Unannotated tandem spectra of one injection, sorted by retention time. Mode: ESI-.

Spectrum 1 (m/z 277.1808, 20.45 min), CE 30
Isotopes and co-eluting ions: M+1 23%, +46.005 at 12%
#, m/z, Height
1, 59.0139, 39
2, 128.1395, 18
3, 217.1083, 24
4, 277.1838, 100

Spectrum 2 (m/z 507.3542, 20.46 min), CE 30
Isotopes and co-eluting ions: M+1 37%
#, m/z, Height
1, 59.0140, 100
2, 70.6275, 28
3, 137.6514, 25
4, 286.8267, 29
5, 318.5880, 25

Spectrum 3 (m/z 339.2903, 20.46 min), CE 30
#, m/z, Height
1, 67.3323, 15
2, 84.9106, 16
3, 107.6477, 16
4, 135.3301, 16
5, 213.5350, 14
6, 339.2878, 100

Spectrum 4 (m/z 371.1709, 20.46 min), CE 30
#, m/z, Height
1, 59.0139, 100

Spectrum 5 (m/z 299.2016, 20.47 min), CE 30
#, m/z, Height
1, 59.0139, 74
2, 87.0085, 47
3, 189.1263, 30
4, 217.0040, 100

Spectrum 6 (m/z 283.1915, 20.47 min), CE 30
#, m/z, Height
1, 283.1986, 1
2, 283.2644, 100
3, 283.3464, 1

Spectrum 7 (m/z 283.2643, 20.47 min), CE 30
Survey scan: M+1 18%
#, m/z, Height
1, 283.1843, 1
2, 283.1990, 1
3, 283.2644, 100
4, 283.3294, 1
5, 283.3467, 1

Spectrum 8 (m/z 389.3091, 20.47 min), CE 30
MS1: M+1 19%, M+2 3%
#, m/z, Height
1, 59.0138, 100

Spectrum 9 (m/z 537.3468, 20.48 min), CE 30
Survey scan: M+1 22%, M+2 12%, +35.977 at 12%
#, m/z, Height
1, 59.0140, 100
2, 162.6252, 29
3, 259.3617, 32
4, 477.3290, 47

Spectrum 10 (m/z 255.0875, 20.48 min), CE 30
#, m/z, Height
1, 255.2001, 4
2, 255.2330, 100

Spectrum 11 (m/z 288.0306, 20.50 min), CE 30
#, m/z, Height
1, 59.0139, 100
2, 185.9628, 2
3, 203.9732, 14
4, 227.9733, 16
5, 228.9805, 4

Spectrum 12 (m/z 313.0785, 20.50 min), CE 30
#, m/z, Height
1, 59.0139, 13
2, 91.0219, 100
3, 249.8174, 4

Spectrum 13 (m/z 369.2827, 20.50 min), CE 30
#, m/z, Height
1, 59.0102, 12
2, 59.0139, 37
3, 99.0088, 22
4, 180.0104, 10
5, 369.2843, 100

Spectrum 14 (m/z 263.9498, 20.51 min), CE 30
#, m/z, Height
1, 72.9514, 84
2, 93.8941, 82
3, 150.0638, 92
4, 215.8514, 92
5, 257.0755, 100

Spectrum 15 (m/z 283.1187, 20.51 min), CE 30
#, m/z, Height
1, 282.2529, 1
2, 283.1843, 1
3, 283.1988, 1
4, 283.2644, 100
5, 283.3473, 1

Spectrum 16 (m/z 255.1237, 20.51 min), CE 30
#, m/z, Height
1, 255.1998, 5
2, 255.2329, 100

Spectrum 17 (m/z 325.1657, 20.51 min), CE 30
#, m/z, Height
1, 242.9689, 100

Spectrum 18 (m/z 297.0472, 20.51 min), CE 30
#, m/z, Height
1, 59.0141, 51
2, 121.0294, 100

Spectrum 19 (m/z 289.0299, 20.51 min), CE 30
#, m/z, Height
1, 59.0138, 100
2, 60.0172, 14
3, 61.9883, 7
4, 121.0298, 4
5, 204.9746, 11
6, 227.9747, 4
7, 228.9736, 19
8, 229.9808, 5

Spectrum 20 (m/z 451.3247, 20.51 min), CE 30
#, m/z, Height
1, 61.9884, 31
2, 120.1104, 14
3, 121.0293, 100

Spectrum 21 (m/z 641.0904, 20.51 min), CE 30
#, m/z, Height
1, 94.9976, 100
2, 159.1895, 59
3, 385.0170, 50

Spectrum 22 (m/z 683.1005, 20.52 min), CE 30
#, m/z, Height
1, 86.2366, 85
2, 101.3281, 91
3, 166.6483, 92
4, 179.0563, 100

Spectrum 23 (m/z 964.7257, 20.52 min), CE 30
#, m/z, Height
1, 110.7112, 71
2, 181.5021, 84
3, 205.3286, 82
4, 210.7668, 75
5, 310.7397, 73
6, 315.0974, 100
7, 339.4583, 73

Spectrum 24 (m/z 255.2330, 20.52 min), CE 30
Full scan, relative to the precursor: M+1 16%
#, m/z, Height
1, 173.0454, 1
2, 255.2329, 100

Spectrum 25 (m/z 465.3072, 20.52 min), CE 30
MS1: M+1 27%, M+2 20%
#, m/z, Height
1, 59.0138, 100
2, 61.9885, 6
3, 109.2563, 5
4, 159.3572, 6
5, 249.4252, 5
6, 405.2879, 37

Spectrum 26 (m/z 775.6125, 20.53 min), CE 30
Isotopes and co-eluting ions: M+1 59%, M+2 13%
#, m/z, Height
1, 126.0089, 6
2, 165.9897, 5
3, 202.8747, 5
4, 664.8007, 5
5, 715.5930, 100
6, 716.5976, 19

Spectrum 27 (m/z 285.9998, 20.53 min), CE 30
#, m/z, Height
1, 59.0138, 100
2, 68.0892, 9
3, 201.9798, 12
4, 225.9797, 13

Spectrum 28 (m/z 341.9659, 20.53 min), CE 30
#, m/z, Height
1, 59.0138, 17
2, 61.9883, 19
3, 68.9959, 25
4, 112.9855, 100
5, 242.9827, 9

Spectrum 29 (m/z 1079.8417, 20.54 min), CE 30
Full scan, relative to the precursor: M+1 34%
#, m/z, Height
1, 281.2480, 100
2, 282.2526, 42
3, 285.7052, 20
4, 309.7232, 19
5, 419.1032, 18
6, 571.2067, 20
7, 615.8656, 20
8, 997.8374, 39

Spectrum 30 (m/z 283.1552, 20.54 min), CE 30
#, m/z, Height
1, 283.1977, 1
2, 283.2643, 100
3, 283.3467, 1

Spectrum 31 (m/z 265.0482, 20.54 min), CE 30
#, m/z, Height
1, 109.8854, 24
2, 121.0300, 100
3, 130.9472, 29

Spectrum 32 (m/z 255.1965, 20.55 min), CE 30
#, m/z, Height
1, 255.1628, 1
2, 255.2005, 5
3, 255.2329, 100

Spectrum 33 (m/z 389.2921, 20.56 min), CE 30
#, m/z, Height
1, 59.0139, 100

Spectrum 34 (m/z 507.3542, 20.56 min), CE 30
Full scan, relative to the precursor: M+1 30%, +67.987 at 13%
#, m/z, Height
1, 59.0139, 100
2, 143.9226, 23
3, 205.8232, 22
4, 401.8576, 24

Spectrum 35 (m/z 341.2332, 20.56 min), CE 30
#, m/z, Height
1, 68.9958, 17
2, 112.9854, 100
3, 173.9520, 17
4, 246.8764, 16

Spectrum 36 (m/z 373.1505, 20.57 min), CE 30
#, m/z, Height
1, 59.0140, 65
2, 61.9882, 100
3, 72.0632, 23
4, 82.0241, 23
5, 180.2289, 22

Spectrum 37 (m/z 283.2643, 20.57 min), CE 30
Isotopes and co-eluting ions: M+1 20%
#, m/z, Height
1, 283.1983, 1
2, 283.2644, 100
3, 283.3464, 1

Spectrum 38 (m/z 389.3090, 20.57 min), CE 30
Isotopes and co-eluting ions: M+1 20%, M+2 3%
#, m/z, Height
1, 59.0138, 100

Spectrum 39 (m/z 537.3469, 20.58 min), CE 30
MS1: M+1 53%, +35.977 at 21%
#, m/z, Height
1, 59.0138, 100
2, 392.8155, 19
3, 477.3254, 59

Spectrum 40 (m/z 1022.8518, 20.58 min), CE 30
#, m/z, Height
1, 136.1695, 12
2, 281.2491, 36
3, 295.2648, 100
4, 307.2642, 34
5, 430.2683, 13
6, 871.0681, 14
7, 1022.8478, 55

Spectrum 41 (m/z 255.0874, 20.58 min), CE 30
#, m/z, Height
1, 255.1627, 1
2, 255.2007, 4
3, 255.2328, 100

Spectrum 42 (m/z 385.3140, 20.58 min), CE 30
#, m/z, Height
1, 59.0138, 54
2, 80.1018, 31
3, 100.1349, 26
4, 292.8449, 28
5, 369.2827, 100
6, 385.3113, 82

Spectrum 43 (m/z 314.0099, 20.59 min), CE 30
#, m/z, Height
1, 59.0139, 36
2, 87.0089, 21
3, 91.0220, 100
4, 155.0834, 17

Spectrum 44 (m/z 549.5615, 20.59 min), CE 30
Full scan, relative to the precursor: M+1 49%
#, m/z, Height
1, 61.9882, 11
2, 111.9868, 12
3, 549.5610, 100

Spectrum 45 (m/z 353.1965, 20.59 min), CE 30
#, m/z, Height
1, 340.3447, 100

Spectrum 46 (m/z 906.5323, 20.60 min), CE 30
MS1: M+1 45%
#, m/z, Height
1, 241.2171, 100
2, 259.8778, 50
3, 494.3345, 57
4, 526.1489, 54
5, 689.2661, 65

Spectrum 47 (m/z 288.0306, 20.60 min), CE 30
#, m/z, Height
1, 59.0138, 100
2, 185.9621, 5
3, 203.9731, 11
4, 227.9732, 16
5, 228.9807, 4

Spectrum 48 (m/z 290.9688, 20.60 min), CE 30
#, m/z, Height
1, 59.0139, 10
2, 59.0565, 4
3, 61.9882, 100
4, 94.8573, 3
5, 127.0017, 4
6, 177.1836, 4

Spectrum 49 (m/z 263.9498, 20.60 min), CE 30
#, m/z, Height
1, 54.1241, 74
2, 57.3154, 100
3, 59.0142, 86
4, 98.6901, 89
5, 261.2138, 92

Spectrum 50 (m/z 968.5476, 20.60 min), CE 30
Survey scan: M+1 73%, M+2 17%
#, m/z, Height
1, 116.2137, 6
2, 121.0296, 100
3, 163.8160, 6
4, 260.6620, 5

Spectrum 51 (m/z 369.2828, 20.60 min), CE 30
#, m/z, Height
1, 59.0138, 25
2, 99.0089, 19
3, 136.0092, 10
4, 137.1217, 9
5, 330.7794, 10
6, 369.2830, 100

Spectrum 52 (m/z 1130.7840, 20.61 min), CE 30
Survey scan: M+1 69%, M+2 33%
#, m/z, Height
1, 209.8393, 12
2, 283.2647, 100
3, 341.2980, 10
4, 537.1281, 12
5, 812.1280, 11
6, 950.8738, 15

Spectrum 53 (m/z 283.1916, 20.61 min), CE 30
#, m/z, Height
1, 283.1987, 1
2, 283.2643, 100
3, 283.3274, 1
4, 283.3470, 1

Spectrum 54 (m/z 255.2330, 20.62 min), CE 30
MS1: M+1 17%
#, m/z, Height
1, 255.1617, 1
2, 255.2000, 5
3, 255.2329, 100
4, 255.2871, 1
5, 255.3034, 1

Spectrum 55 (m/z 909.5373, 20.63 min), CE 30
#, m/z, Height
1, 99.6231, 85
2, 101.2118, 84
3, 117.7004, 81
4, 126.2541, 84
5, 141.4809, 93
6, 276.8767, 100
7, 300.4237, 83

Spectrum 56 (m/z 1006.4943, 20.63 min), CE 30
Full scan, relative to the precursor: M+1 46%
#, m/z, Height
1, 120.6570, 100
2, 451.3629, 96

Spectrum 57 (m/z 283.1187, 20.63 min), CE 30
#, m/z, Height
1, 282.2511, 1
2, 283.1989, 1
3, 283.2643, 100
4, 283.3473, 1

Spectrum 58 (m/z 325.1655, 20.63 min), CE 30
#, m/z, Height
1, 143.0185, 48
2, 225.1491, 69
3, 325.1685, 100

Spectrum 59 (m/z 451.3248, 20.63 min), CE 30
#, m/z, Height
1, 52.7759, 13
2, 91.2441, 15
3, 121.0295, 100
4, 179.8973, 14
5, 216.2838, 16
6, 430.8522, 15

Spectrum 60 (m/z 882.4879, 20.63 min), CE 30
#, m/z, Height
1, 122.9309, 99
2, 125.3131, 100
3, 266.8009, 97
4, 741.7908, 88

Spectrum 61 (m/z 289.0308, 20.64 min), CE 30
#, m/z, Height
1, 59.0138, 100
2, 60.0173, 10
3, 121.0305, 3
4, 186.9655, 4
5, 204.9747, 6
6, 228.9747, 15

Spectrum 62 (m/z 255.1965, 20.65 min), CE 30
#, m/z, Height
1, 87.0086, 10
2, 255.1989, 100

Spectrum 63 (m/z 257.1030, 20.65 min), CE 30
#, m/z, Height
1, 256.2039, 15
2, 256.2360, 100
3, 257.1040, 16
4, 257.1401, 16
5, 257.1761, 11
6, 257.2397, 44

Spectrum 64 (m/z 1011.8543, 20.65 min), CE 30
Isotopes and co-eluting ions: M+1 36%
#, m/z, Height
1, 164.1167, 9
2, 281.2487, 100
3, 282.2527, 49
4, 295.2635, 52
5, 296.2680, 17
6, 314.2083, 9
7, 342.9624, 9
8, 1011.8474, 61

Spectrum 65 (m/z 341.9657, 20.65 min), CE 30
#, m/z, Height
1, 59.0140, 15
2, 68.9959, 19
3, 112.9856, 100
4, 115.8844, 11
5, 179.2074, 9
6, 216.2386, 11

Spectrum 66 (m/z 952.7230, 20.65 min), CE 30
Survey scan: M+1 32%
#, m/z, Height
1, 179.1967, 100
2, 256.2434, 88

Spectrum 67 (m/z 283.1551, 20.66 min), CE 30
#, m/z, Height
1, 283.1989, 1
2, 283.2644, 100
3, 283.3471, 1

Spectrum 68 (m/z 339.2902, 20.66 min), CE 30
#, m/z, Height
1, 69.9600, 13
2, 83.1005, 14
3, 163.8241, 14
4, 172.9756, 13
5, 316.1399, 15
6, 339.2882, 100

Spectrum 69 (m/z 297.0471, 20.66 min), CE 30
#, m/z, Height
1, 59.0137, 86
2, 95.0560, 82
3, 297.0492, 100

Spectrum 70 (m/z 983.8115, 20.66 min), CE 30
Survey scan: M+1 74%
#, m/z, Height
1, 227.1962, 8
2, 255.2334, 100
3, 283.2651, 49
4, 288.1494, 7
5, 833.6458, 8

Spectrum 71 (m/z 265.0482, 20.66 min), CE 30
#, m/z, Height
1, 79.9695, 21
2, 82.9417, 24
3, 121.0297, 100
4, 145.1758, 25

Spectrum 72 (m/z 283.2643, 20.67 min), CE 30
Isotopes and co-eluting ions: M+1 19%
#, m/z, Height
1, 283.1982, 1
2, 283.2645, 100
3, 283.3470, 1

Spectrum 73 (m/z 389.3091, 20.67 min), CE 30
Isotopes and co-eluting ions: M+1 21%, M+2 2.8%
#, m/z, Height
1, 59.0138, 100

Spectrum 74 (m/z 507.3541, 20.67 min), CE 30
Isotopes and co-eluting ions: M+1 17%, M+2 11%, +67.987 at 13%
#, m/z, Height
1, 59.0140, 100
2, 59.0175, 18
3, 61.9883, 33
4, 410.0175, 24
5, 458.0195, 19

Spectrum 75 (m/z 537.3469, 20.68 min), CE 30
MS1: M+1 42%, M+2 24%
#, m/z, Height
1, 59.0139, 100
2, 131.1299, 46
3, 175.8378, 42
4, 315.8861, 45
5, 477.3256, 75

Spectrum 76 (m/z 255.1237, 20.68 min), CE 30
#, m/z, Height
1, 87.0085, 100

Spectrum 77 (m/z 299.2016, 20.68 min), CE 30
#, m/z, Height
1, 59.0139, 100
2, 87.0089, 36
3, 115.1552, 29
4, 142.9306, 29
5, 217.0038, 92
6, 238.1648, 33
7, 260.1038, 37

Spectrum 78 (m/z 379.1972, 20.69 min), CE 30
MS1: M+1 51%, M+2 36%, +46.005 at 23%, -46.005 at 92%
#, m/z, Height
1, 67.9799, 57
2, 144.0528, 58
3, 151.0783, 62
4, 155.1361, 56
5, 205.9606, 64
6, 283.2691, 100

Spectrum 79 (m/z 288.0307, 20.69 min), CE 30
#, m/z, Height
1, 59.0139, 100
2, 203.9730, 15
3, 227.9732, 15
4, 228.9807, 5

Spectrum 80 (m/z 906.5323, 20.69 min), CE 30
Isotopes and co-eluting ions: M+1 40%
#, m/z, Height
1, 95.5304, 62
2, 107.9826, 62
3, 142.4673, 65
4, 181.1001, 62
5, 223.5666, 82
6, 317.4594, 68
7, 717.5557, 100

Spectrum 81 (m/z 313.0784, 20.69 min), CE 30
#, m/z, Height
1, 59.0138, 15
2, 91.0220, 100
3, 140.0518, 4

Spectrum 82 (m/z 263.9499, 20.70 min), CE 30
#, m/z, Height
1, 53.3884, 81
2, 59.0140, 84
3, 61.2707, 80
4, 62.7339, 90
5, 152.1949, 89
6, 203.9235, 100

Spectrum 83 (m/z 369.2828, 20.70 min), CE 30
#, m/z, Height
1, 59.0139, 32
2, 99.0087, 15
3, 123.1364, 10
4, 289.3445, 11
5, 369.2833, 100

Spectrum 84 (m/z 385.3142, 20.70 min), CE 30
#, m/z, Height
1, 59.0140, 43
2, 91.0220, 35
3, 113.0615, 31
4, 118.0664, 34
5, 249.1739, 27
6, 369.2831, 100
7, 385.3135, 56

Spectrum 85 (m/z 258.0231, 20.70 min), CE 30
#, m/z, Height
1, 77.0989, 49
2, 88.1027, 48
3, 121.0301, 42
4, 155.9325, 41
5, 173.0462, 100

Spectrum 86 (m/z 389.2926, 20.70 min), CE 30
#, m/z, Height
1, 59.0138, 100

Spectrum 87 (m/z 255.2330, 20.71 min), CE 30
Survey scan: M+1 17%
#, m/z, Height
1, 173.0458, 1
2, 255.2330, 100

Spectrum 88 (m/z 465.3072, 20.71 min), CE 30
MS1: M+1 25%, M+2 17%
#, m/z, Height
1, 50.0312, 7
2, 59.0139, 100
3, 88.9596, 5
4, 405.2869, 33

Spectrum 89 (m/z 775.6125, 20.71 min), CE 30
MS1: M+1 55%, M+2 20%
#, m/z, Height
1, 126.1297, 5
2, 405.2943, 5
3, 715.5917, 100
4, 716.5967, 25

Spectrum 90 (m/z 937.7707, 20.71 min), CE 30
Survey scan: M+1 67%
#, m/z, Height
1, 115.1310, 40
2, 223.9159, 36
3, 255.2349, 100
4, 519.3088, 38

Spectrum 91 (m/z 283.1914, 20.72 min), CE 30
#, m/z, Height
1, 283.2645, 100
2, 283.3470, 1

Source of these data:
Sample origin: Caenorhabditis elegans
Acquired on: Thermo Orbitrap ID-X Tribrid
Material: whole worms (day 1 adults)
Genotype: osm-8(dr170) mutant
Method: negative mode lipidomics, C18
Time: day 1 adult
Medium: NGM plates with OP50, 51 mM NaCl
Sample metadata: sample source: C.Elegans tissue
Project: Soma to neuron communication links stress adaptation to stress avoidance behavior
